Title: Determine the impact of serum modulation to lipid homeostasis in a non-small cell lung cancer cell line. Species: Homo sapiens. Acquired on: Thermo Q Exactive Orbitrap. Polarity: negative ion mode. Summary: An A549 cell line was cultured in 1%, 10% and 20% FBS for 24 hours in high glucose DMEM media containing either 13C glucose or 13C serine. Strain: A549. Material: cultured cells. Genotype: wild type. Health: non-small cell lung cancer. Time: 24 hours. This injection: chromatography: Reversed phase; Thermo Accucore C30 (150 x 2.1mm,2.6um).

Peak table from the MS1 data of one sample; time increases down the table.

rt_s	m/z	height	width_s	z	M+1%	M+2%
1346	459.327	4.3e4	35	-	-	-
1346	595.569	4.5e4	26	-	-	-
1347	796.179	5.2e4	28	-	-	-
1347	725.198	4.4e4	26	-	-	-
1348	1037.223	4.4e4	8	-	-	-
1349	1081.232	6.7e4	203	-	-	-
1349	1014.180	5.4e4	21	-	-	-
1349	987.223	4.8e4	4	-	-	-
1350	873.193	5.1e4	6	-	-	-
1352	551.542	1.1e5	47	1	44	-
1352	783.144	4.5e4	9	-	-	-
1352	1050.226	4.5e4	18	-	-	-
1353	758.145	8.7e4	228	-	-	-
1355	950.166	6.4e4	210	-	-	-
1355	911.170	5.3e4	5	-	-	-
1355	628.310	6.1e4	86	-	-	-
1357	630.307	5.8e4	94	-	-	-
1358	1183.236	5.8e4	41	-	-	-
1358	1049.191	5.1e4	7	-	-	-
1358	953.204	6.5e4	74	-	-	-
1358	538.152	4.8e4	9	-	-	-
1359	753.128	4.5e4	6	-	-	-
1360	306.919	4.5e4	24	-	-	-
1361	719.131	4.5e4	24	-	-	-
1361	1168.256	5.1e4	27	-	-	-
1361	810.197	5.0e4	39	-	-	-
1361	591.124	4.4e4	11	-	-	-
1362	479.484	5.9e4	20	-	-	-
1363	933.195	4.8e4	3	-	-	-
1364	750.144	5.1e4	40	-	-	-
1365	543.096	4.4e4	5	-	-	-
1365	973.210	6.1e4	131	-	-	-
1365	923.210	5.2e4	87	-	-	-
1365	469.104	4.7e4	24	-	-	-
1368	789.212	4.4e4	14	-	-	-
1368	1127.289	4.4e4	6	-	-	-
1369	853.226	4.6e4	5	-	-	-
1371	1014.180	5.2e4	40	-	-	-
1371	645.133	4.8e4	24	-	-	-
1372	566.562	5.0e4	19	-	-	-
1373	1116.248	5.8e4	214	-	-	-
1373	1047.242	5.1e4	31	-	-	-
1373	1007.211	4.9e4	20	-	-	-
1374	565.558	1.1e5	37	-	-	-
1374	874.212	7.0e4	178	-	-	-
1375	1017.217	6.2e4	186	-	-	-
1375	847.157	5.1e4	39	-	-	-
1376	1168.255	4.4e4	15	-	-	-
1377	590.121	2.0e5	226	1	24	-
1378	630.116	5.4e4	103	-	-	-
1380	825.193	4.7e4	39	-	-	-
1380	905.200	4.9e4	96	-	-	-
1380	697.149	4.4e4	18	-	-	-
1381	723.163	4.4e4	12	-	-	-
1381	860.193	6.1e4	123	-	-	-
1381	341.109	4.5e4	6	-	-	-
1383	873.194	4.7e4	8	-	-	-
1383	459.327	4.4e4	15	-	-	-
1384	543.097	4.6e4	30	-	-	-
1384	810.198	5.9e4	52	-	-	-
1385	987.225	5.7e4	10	-	-	-
1386	489.131	5.1e4	34	-	-	-
1386	1037.223	4.9e4	32	-	-	-
1387	1049.190	4.6e4	8	-	-	-
1387	1007.211	5.4e4	15	-	-	-
1388	655.162	5.0e4	23	-	-	-
1389	783.144	4.5e4	39	-	-	-
1389	461.100	4.5e4	20	-	-	-
1390	911.170	5.2e4	20	-	-	-
1390	283.264	4.4e4	29	-	-	-
1391	982.194	5.1e4	10	-	-	-
1392	1183.236	5.4e4	33	-	-	-
1393	988.222	6.3e4	212	-	-	-
1393	1002.239	7.0e4	232	-	-	-
1394	796.179	5.0e4	34	-	-	-
1394	697.149	4.7e4	12	-	-	-
1396	606.117	5.2e4	144	-	-	-
1396	1168.256	4.5e4	15	-	-	-
1399	981.205	4.4e4	4	-	-	-
1400	579.574	6.8e4	74	-	-	-
1400	568.119	7.6e4	228	-	-	-
1401	873.193	5.1e4	21	-	-	-
1402	905.199	5.0e4	36	-	-	-
1402	647.130	4.4e4	14	-	-	-
1403	1050.226	4.7e4	24	1	78	-
1403	656.341	6.2e4	23	-	-	-
1403	658.338	6.0e4	18	-	-	-
1403	485.100	4.3e4	12	-	-	-
1404	674.130	4.4e4	9	-	-	-
1406	825.175	5.3e4	44	-	-	-
1406	789.212	4.8e4	36	-	-	-
1406	1013.242	4.6e4	4	-	-	-
1406	661.185	4.6e4	11	-	-	-
1406	527.467	4.5e4	13	-	-	-
1407	655.162	4.6e4	7	-	-	-
1407	461.100	4.4e4	14	-	-	-
1407	341.109	4.4e4	20	-	-	-
1408	825.194	6.0e4	20	-	-	-
1408	744.208	5.6e4	231	-	-	-
1408	1063.274	5.4e4	56	-	-	-
1409	1047.242	5.0e4	25	-	-	-
1409	808.221	4.5e4	7	-	-	-
1409	1046.207	5.9e4	20	-	-	-
1410	811.177	5.4e4	7	-	-	-
1410	866.230	4.4e4	8	-	-	-
1411	645.133	5.2e4	44	-	-	-
1412	1078.193	4.9e4	7	-	-	-
1412	987.224	4.8e4	36	-	-	-
1413	1110.222	4.5e4	13	-	-	-
1413	473.099	4.3e4	9	-	-	-
1414	933.195	5.1e4	50	-	-	-
1415	1077.215	1.6e5	19	-	-	-
1416	593.590	8.4e4	44	-	-	-
1416	567.078	7.5e4	231	-	-	-
1416	543.096	4.7e4	12	-	-	-
1416	1183.235	5.1e4	25	-	-	-
1416	761.162	4.8e4	88	-	-	-
1417	694.130	7.8e4	186	-	-	-
1417	889.189	6.3e4	137	-	-	-
1417	630.116	5.6e4	13	-	-	-
1418	911.195	2.1e5	229	-	-	-
1418	860.193	5.0e4	21	-	-	-
1418	495.479	5.0e4	30	-	-	-
1418	1104.241	4.5e4	14	-	-	-
1418	283.264	4.5e4	23	-	-	-
1418	817.141	4.5e4	14	-	-	-
1418	847.182	1.9e5	228	-	-	-
1418	1180.261	6.0e4	186	-	-	-
1418	341.109	4.5e4	5	-	-	-
1419	1014.180	5.5e4	16	-	-	-
1422	410.162	4.5e4	17	-	-	-
1423	983.229	5.6e4	140	-	-	-
1425	1033.227	5.1e4	8	-	-	-
1426	738.143	4.7e4	20	-	-	-
1426	982.194	4.7e4	4	-	-	-
1426	866.170	4.6e4	11	-	-	-
1426	853.227	5.2e4	7	-	-	-
1427	1114.240	4.9e4	30	-	-	-
1428	655.119	4.8e4	15	-	-	-
1428	1050.226	5.5e4	74	-	-	-
1429	558.103	4.7e4	27	-	-	-
1431	661.185	5.6e4	38	-	-	-
1431	1013.712	5.2e4	7	-	-	-
1431	655.162	5.6e4	36	-	-	-
1431	811.177	4.8e4	26	-	-	-
1431	1071.225	4.8e4	16	-	-	-
1432	873.194	5.4e4	14	-	-	-
1432	1013.242	5.3e4	41	-	-	-
1432	1127.289	5.2e4	37	-	-	-
1432	538.152	5.0e4	46	-	-	-
1432	1101.237	4.5e4	10	-	-	-
1432	255.822	4.3e4	7	-	-	-
1433	666.180	1.7e5	1003	-	-	-
1434	602.130	4.8e4	62	-	-	-
1434	802.157	4.7e4	8	-	-	-
1434	997.210	4.5e4	34	-	-	-
1434	572.119	4.4e4	20	-	-	-
1434	1047.242	4.4e4	47	-	-	-
1435	225.025	4.8e4	14	-	-	-
1435	469.104	4.6e4	51	-	-	-
1435	473.100	4.4e4	20	-	-	-
1436	849.122	6.6e4	261	-	-	-
1436	905.200	5.3e4	35	-	-	-
1436	787.177	4.5e4	12	-	-	-
1437	981.206	4.5e4	9	-	-	-
1438	723.163	4.7e4	18	-	-	-
1438	680.195	4.5e4	17	-	-	-
1439	810.199	5.0e4	43	-	-	-
1439	825.176	5.6e4	17	-	-	-
1439	313.165	4.4e4	60	-	-	-
1441	1078.193	4.8e4	7	-	-	-
1441	607.606	5.3e4	49	-	-	-
1442	982.194	5.4e4	11	-	-	-
1442	719.132	4.8e4	9	-	-	-
1443	1183.236	5.0e4	15	-	-	-
1444	1071.225	5.2e4	52	-	-	-
1444	410.162	4.4e4	36	-	-	-
1444	889.189	6.7e4	34	-	-	-
1444	1072.197	5.5e4	26	-	-	-
1444	738.143	4.7e4	5	-	-	-
1445	553.504	4.7e4	31	-	-	-
1445	543.097	4.6e4	6	-	-	-
1445	1168.256	4.4e4	8	-	-	-
1445	1040.227	4.4e4	14	-	-	-
1445	251.071	4.3e4	21	-	-	-
1445	860.194	4.3e4	16	-	-	-
1447	761.162	5.1e4	30	-	-	-
1449	1174.242	4.3e4	14	-	-	-
1450	896.209	4.4e4	5	-	-	-
1450	1121.223	7.4e4	685	-	-	-
1450	683.131	4.7e4	9	-	-	-
1450	802.216	4.5e4	11	-	-	-
1450	572.119	4.5e4	17	-	-	-
1451	811.178	4.5e4	11	-	-	-
1452	1183.236	5.6e4	15	-	-	-
1452	911.170	5.2e4	40	-	-	-
1452	802.157	4.5e4	11	-	-	-
1452	1078.193	4.6e4	8	-	-	-
1453	719.132	5.0e4	15	-	-	-
1454	511.123	4.5e4	13	-	-	-
